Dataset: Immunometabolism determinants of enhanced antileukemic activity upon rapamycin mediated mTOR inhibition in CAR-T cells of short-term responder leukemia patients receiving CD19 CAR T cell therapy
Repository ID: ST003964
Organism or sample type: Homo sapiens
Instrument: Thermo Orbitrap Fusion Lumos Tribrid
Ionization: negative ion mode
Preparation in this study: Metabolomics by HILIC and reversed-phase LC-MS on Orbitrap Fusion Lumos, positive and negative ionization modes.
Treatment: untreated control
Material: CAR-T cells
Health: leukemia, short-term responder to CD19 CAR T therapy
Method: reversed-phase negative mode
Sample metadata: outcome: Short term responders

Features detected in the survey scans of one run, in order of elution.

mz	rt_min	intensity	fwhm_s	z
232.9320	17.24	1.4e5	24	-
136.8629	17.24	1.2e5	43	-
589.0320	17.24	9.5e4	18	-
540.3307	17.24	9.9e4	11	-
501.0186	17.24	7.9e4	22	-
363.0276	17.24	6.8e4	4	-
186.9988	17.24	6.7e4	13	-
555.0290	17.25	8.4e4	23	-
489.0187	17.26	8.5e4	18	-
142.9926	17.27	7.8e4	31	-
483.0278	17.27	7.5e4	5	-
505.0318	17.27	6.9e4	13	-
102.9568	17.27	6.7e4	25	-
627.0293	17.28	1.1e5	14	-
518.9897	17.28	8.1e4	8	-
593.0069	17.28	7.1e4	5	-
461.2395	17.30	6.8e4	9	-
559.0032	17.33	7.1e4	8	-
502.9964	17.35	7.4e4	3	-
279.1269	17.37	7.7e4	11	-
204.9565	17.38	1.1e5	26	-
213.8797	17.39	7.3e4	16	-
307.1585	17.43	7.2e4	19	-
134.8653	17.44	2.9e5	55	-
165.0193	17.45	7.0e4	28	-
167.8367	17.46	7.9e4	25	-
338.8591	17.46	7.9e4	26	-
230.9559	17.47	3.1e5	30	-
394.8908	17.49	1.3e5	41	-
335.8911	17.49	1.2e5	37	-
169.8341	17.50	9.6e4	25	-
172.8306	17.53	1.6e5	25	-
375.8777	17.53	9.5e4	27	-
279.8565	17.53	7.6e4	32	-
168.8363	17.54	2.1e5	27	-
315.8335	17.54	8.4e4	31	-
154.9742	17.55	2.5e5	33	-
326.9034	17.55	1.4e5	34	-
258.9157	17.56	1.8e5	37	-
170.8333	17.57	3.0e5	27	-
174.8286	17.57	7.5e4	21	-
320.8866	17.58	1.2e5	38	-
152.9786	17.61	8.8e4	37	-
181.8976	17.61	6.8e4	25	-
256.9551	17.62	2.4e5	34	-
231.8713	17.62	1.4e5	28	-
325.8623	17.62	9.9e4	33	-
371.9008	17.63	1.4e5	32	-
277.1443	17.63	7.8e4	21	-
353.8960	17.65	7.4e4	30	-
424.8183	17.67	1.0e5	27	-
277.8764	17.68	1.1e5	27	-
336.8586	17.68	1.0e5	29	-
309.8567	17.69	1.0e5	29	-
170.8709	17.70	2.1e5	26	-
172.8679	17.70	1.4e5	27	-
126.8810	17.72	1.5e5	26	-
127.0012	17.73	1.4e5	54	-
356.8306	17.73	1.1e5	25	-
223.8395	17.73	9.1e4	25	-
229.8743	17.74	4.0e5	28	-
275.8795	17.74	2.5e5	30	-
375.8433	17.74	1.3e5	25	-
128.8781	17.74	1.0e5	24	-
191.8665	17.74	7.0e4	35	-
265.8509	17.75	4.4e5	41	-
257.9135	17.75	2.0e5	29	-
424.1144	17.75	1.3e5	23	-
498.7841	17.75	6.8e4	23	-
488.8284	17.77	1.0e5	25	-
221.8425	17.77	4.4e5	26	-
267.8478	17.77	3.2e5	28	-
219.8454	17.79	6.7e5	26	-
420.8413	17.79	2.5e5	25	1
164.8361	17.79	1.8e5	18	-
297.8273	17.79	9.7e4	25	-
160.8421	17.79	5.8e5	19	-
189.8699	17.81	1.2e5	60	-
269.8447	17.81	8.3e4	25	-
213.8731	17.82	1.5e5	60	-
129.0193	17.82	9.6e4	28	-
414.0856	17.82	2.8e5	17	1
141.8681	17.82	7.4e4	12	-
187.8611	17.84	6.7e5	12	-
127.8703	17.84	4.8e5	41	-
189.8581	17.84	4.4e5	11	-
219.8626	17.84	2.4e5	65	-
197.8898	17.84	1.9e5	20	-
159.8787	17.84	9.6e4	11	-
416.0826	17.85	1.9e5	17	1
275.9059	17.85	8.6e4	22	-
186.8977	17.85	7.8e4	7	-
199.8869	17.85	6.8e4	20	-
214.8800	17.87	5.5e5	7	-
216.8771	17.87	1.4e5	6	-
241.8990	17.88	3.9e5	4	-
122.8942	17.88	1.6e5	29	-
256.8932	17.88	1.1e5	10	-
324.8462	17.88	1.0e5	10	-
195.8552	17.88	9.8e4	14	-
